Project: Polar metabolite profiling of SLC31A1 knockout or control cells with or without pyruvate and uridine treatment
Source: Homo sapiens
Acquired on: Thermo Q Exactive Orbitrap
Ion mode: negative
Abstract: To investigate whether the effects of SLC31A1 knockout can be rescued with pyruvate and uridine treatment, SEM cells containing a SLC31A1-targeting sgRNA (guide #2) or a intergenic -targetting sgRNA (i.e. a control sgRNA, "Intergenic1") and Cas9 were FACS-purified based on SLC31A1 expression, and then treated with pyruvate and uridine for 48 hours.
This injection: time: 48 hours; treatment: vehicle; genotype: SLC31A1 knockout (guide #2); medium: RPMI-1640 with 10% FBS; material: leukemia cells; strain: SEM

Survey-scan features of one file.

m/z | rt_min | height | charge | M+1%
126.968 | 3.31 | 1.0e7 | - | -
124.994 | 3.31 | 6.0e6 | - | -
228.951 | 3.33 | 7.6e6 | - | -
395.008 | 3.35 | 3.1e6 | - | -
257.959 | 3.35 | 1.9e6 | - | -
129.019 | 3.36 | 1.6e7 | 1 | 7
153.067 | 3.36 | 2.5e6 | - | -
101.024 | 3.36 | 2.1e6 | - | -
124.994 | 3.38 | 6.2e6 | - | -
111.009 | 3.38 | 2.1e6 | - | -
153.993 | 3.40 | 6.1e6 | - | -
185.965 | 3.40 | 4.0e6 | - | -
99.009 | 3.40 | 1.7e6 | - | -
394.924 | 3.42 | 4.0e6 | - | -
155.966 | 3.43 | 2.1e6 | - | -
258.095 | 3.43 | 2.0e6 | - | -
184.961 | 3.48 | 5.8e7 | - | -
123.999 | 3.50 | 4.0e6 | - | -
94.996 | 3.50 | 3.0e6 | - | -
106.996 | 3.50 | 2.7e6 | - | -
382.947 | 3.50 | 2.5e6 | - | -
156.959 | 3.50 | 2.4e6 | - | -
142.963 | 3.50 | 2.2e6 | - | -
139.989 | 3.53 | 1.3e7 | - | -
151.981 | 3.53 | 4.4e6 | - | -
277.991 | 3.55 | 1.9e6 | - | -
154.995 | 3.55 | 1.8e6 | - | -
258.019 | 3.57 | 2.1e6 | - | -
110.991 | 3.58 | 2.2e7 | - | -
226.008 | 3.58 | 2.8e6 | - | -
153.993 | 3.60 | 7.4e6 | - | -
94.996 | 3.62 | 3.0e6 | - | -
262.983 | 3.62 | 1.8e6 | - | -
306.967 | 3.65 | 2.4e6 | - | -
138.991 | 3.65 | 1.7e6 | - | -
257.960 | 3.67 | 5.8e6 | - | -
822.914 | 3.67 | 5.2e6 | 1 | 36
394.987 | 3.67 | 5.1e6 | - | -
258.096 | 3.67 | 3.2e6 | - | -
197.481 | 3.67 | 2.0e6 | - | -
